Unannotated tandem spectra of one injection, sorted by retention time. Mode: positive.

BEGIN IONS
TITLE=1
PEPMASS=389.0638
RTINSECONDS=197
116.968 25
134.979 4
195.036 100
371.055 18
389.062 6
END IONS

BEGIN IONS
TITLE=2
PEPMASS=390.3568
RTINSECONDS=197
116.968 44
117.972 21
117.994 4
195.035 100
196.038 84
354.276 7
355.281 4
372.058 45
373.189 5
373.321 10
END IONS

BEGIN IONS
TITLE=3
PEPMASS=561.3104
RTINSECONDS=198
217.018 100
367.284 15
443.258 5
561.308 41
END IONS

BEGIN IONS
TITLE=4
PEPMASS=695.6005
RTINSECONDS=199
351.308 100
580.538 12
695.602 25
END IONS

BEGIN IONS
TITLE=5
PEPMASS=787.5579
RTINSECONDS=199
309.209 23
327.223 8
383.248 10
401.255 8
443.268 97
635.489 11
653.497 10
727.540 33
787.562 100
END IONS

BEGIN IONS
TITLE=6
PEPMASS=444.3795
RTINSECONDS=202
59.063 63
100.113 8
309.210 9
310.214 25
328.225 8
384.252 6
399.252 4
427.311 5
444.380 100
END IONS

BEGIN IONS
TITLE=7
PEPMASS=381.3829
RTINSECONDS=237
59.064 1
89.064 1
121.102 1
172.943 7
190.954 1
195.036 5
195.123 1
199.074 2
200.972 3
214.951 2
214.966 1
214.989 4
216.928 1
218.978 1
233.001 2
238.998 1
240.985 2
260.959 9
261.035 1
276.991 1
319.295 4
321.005 3
321.152 1
321.206 2
336.324 10
364.289 2
364.311 2
381.385 100
END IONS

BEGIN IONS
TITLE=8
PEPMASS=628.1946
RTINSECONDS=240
207.032 4
223.064 25
266.999 15
281.051 17
297.081 9
341.018 16
355.070 95
371.102 100
429.088 16
445.119 29
593.154 7
611.166 6
628.193 49
END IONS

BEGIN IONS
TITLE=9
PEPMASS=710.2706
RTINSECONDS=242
83.087 5
100.113 31
135.066 13
416.905 6
537.014 69
599.027 39
615.065 14
675.243 5
693.096 8
710.274 100
END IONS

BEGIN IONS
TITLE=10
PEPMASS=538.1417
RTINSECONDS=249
207.032 34
209.013 4
223.063 85
225.044 15
265.020 6
281.052 100
297.082 23
299.060 25
326.965 5
415.041 13
431.070 11
503.116 15
521.116 42
538.143 35
END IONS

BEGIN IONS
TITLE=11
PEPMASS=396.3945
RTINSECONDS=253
59.063 100
101.061 7
113.133 4
149.023 49
249.076 10
379.215 24
379.243 6
396.393 36
END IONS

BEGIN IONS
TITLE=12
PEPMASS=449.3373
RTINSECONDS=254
59.063 100
388.982 9
414.299 5
449.338 85
END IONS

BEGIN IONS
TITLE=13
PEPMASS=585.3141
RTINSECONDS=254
116.967 9
195.036 100
372.219 4
585.312 13
END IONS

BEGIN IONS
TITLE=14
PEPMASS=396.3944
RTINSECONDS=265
59.063 100
101.060 5
149.024 41
249.074 5
261.146 6
379.209 22
396.393 36
END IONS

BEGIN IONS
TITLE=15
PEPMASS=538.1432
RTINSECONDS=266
207.032 32
223.063 100
225.042 14
281.051 68
297.082 10
299.061 29
503.106 10
521.117 34
538.144 25
END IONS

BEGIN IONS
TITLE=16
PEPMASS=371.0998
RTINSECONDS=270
59.063 52
73.048 17
116.968 32
129.056 12
134.977 8
146.878 9
147.065 4
192.892 4
195.037 66
232.985 14
241.180 5
265.025 6
267.001 56
268.266 22
268.983 5
281.049 16
285.004 9
293.001 13
310.977 6
310.998 17
312.323 6
326.286 6
328.997 5
329.008 19
353.050 10
354.375 8
355.070 100
371.101 39
END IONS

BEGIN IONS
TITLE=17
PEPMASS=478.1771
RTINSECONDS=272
207.032 16
221.084 19
223.064 26
225.043 6
266.999 22
281.051 62
297.082 30
299.062 11
355.070 67
371.101 100
478.178 27
END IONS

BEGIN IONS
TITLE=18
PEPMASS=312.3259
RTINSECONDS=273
116.966 1
118.087 33
121.100 1
149.024 2
165.052 2
175.110 2
193.117 2
203.107 1
221.117 6
239.151 1
267.179 1
277.140 1
277.219 3
294.235 1
295.155 1
295.192 16
312.326 100
END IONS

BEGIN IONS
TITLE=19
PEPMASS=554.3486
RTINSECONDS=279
217.017 100
217.101 6
223.061 8
266.992 4
281.044 11
355.071 15
371.099 24
436.305 25
494.276 21
554.350 35
END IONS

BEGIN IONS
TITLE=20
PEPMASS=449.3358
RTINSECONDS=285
59.063 100
195.035 7
326.920 6
368.332 6
389.155 5
414.306 8
END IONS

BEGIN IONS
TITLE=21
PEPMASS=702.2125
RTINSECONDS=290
207.032 3
223.064 17
266.999 11
281.051 20
285.008 3
297.081 12
299.060 4
315.093 4
341.017 31
355.069 79
359.028 5
371.101 76
429.088 54
445.119 53
519.137 5
667.173 17
702.210 100
END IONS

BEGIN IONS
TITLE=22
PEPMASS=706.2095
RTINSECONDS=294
223.064 4
225.062 6
268.997 4
283.047 6
299.079 4
342.018 4
343.017 9
344.017 4
345.014 5
355.069 7
356.071 9
357.069 25
358.069 10
359.066 12
371.103 7
372.102 8
373.099 23
374.100 10
375.098 11
430.088 3
431.087 15
432.086 8
433.085 11
447.118 15
448.120 8
449.117 13
671.170 10
706.210 100
END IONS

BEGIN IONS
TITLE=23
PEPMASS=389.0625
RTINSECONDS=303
116.968 25
195.036 100
371.054 21
389.065 7
END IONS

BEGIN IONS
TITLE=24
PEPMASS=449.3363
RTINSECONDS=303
59.064 100
116.968 15
195.035 42
212.979 15
256.963 21
273.018 11
282.932 6
END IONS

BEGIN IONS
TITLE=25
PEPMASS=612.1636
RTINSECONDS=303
207.033 9
223.063 22
266.999 12
281.051 64
297.083 40
299.061 22
355.069 100
371.100 36
373.083 7
505.086 6
595.133 18
612.166 67
END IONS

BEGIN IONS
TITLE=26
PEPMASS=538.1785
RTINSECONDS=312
73.048 4
207.032 13
209.045 7
221.087 11
223.064 22
225.045 7
267.001 21
281.050 44
285.008 6
297.082 16
299.060 8
341.015 25
355.070 100
357.086 13
359.027 6
371.101 15
429.093 55
431.105 10
521.148 5
538.183 52
END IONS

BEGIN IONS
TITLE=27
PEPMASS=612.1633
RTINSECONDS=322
207.032 9
223.063 30
225.042 4
266.999 5
281.051 100
297.082 73
299.062 28
355.070 92
371.101 5
373.080 10
595.136 27
612.163 64
END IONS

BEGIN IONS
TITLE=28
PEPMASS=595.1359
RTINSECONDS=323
59.063 11
195.034 4
207.036 16
223.068 26
267.004 7
281.049 100
297.084 81
299.062 31
337.111 6
344.866 15
355.072 72
371.104 11
401.191 30
412.823 5
419.224 6
428.866 6
452.850 13
453.190 5
472.770 5
476.016 5
492.848 5
515.401 7
532.978 9
534.828 5
534.866 7
535.300 7
578.153 7
595.141 38
END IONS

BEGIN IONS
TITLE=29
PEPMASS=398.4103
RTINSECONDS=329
59.063 100
338.332 7
340.359 7
363.328 4
381.240 5
381.333 5
381.368 7
398.409 38
END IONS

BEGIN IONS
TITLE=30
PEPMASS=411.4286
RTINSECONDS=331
116.078 5
149.023 21
150.027 12
195.034 17
217.018 100
232.987 9
262.152 5
293.005 9
311.023 8
327.290 8
366.372 11
394.230 27
394.287 10
411.430 93
END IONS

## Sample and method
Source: Homo sapiens
This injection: run type: standard; method: positive mode; material: lipid standards
Study: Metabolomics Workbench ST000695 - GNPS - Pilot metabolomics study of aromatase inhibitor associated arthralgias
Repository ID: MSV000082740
